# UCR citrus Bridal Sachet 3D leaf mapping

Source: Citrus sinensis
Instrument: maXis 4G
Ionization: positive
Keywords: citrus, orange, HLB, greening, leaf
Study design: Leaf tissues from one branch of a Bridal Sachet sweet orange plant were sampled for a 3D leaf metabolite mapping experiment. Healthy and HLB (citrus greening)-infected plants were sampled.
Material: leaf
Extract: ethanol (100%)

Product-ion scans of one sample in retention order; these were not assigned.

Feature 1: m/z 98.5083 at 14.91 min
77.995 : 6; 86.002 : 4; 87.000 : 95; 90.944 : 5; 96.005 : 100

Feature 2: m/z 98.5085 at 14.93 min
87.000 : 91; 96.006 : 100; 97.006 : 7

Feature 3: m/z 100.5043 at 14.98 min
87.000 : 100; 87.998 : 7; 90.944 : 10; 91.954 : 5; 95.008 : 6
96.006 : 72; 97.006 : 15

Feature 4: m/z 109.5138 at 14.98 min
77.996 : 5; 86.003 : 4; 87.000 : 100; 87.998 : 4; 96.006 : 59
99.944 : 13; 107.009 : 5

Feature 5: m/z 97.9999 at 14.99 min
86.999 : 100; 88.952 : 5; 90.937 : 13; 96.005 : 40

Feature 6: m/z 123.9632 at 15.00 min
87.000 : 100; 87.051 : 11; 90.944 : 26; 92.999 : 15; 96.006 : 55
97.004 : 13; 99.943 : 16; 100.927 : 13; 113.958 : 44; 115.959 : 14

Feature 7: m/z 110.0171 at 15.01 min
87.000 : 100; 90.945 : 31; 96.005 : 52; 97.009 : 25; 98.007 : 10
98.945 : 11; 99.922 : 24; 99.945 : 46; 100.002 : 15; 107.009 : 13

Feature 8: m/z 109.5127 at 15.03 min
86.001 : 5; 87.001 : 100; 96.005 : 59; 97.007 : 6; 99.945 : 15
105.012 : 8
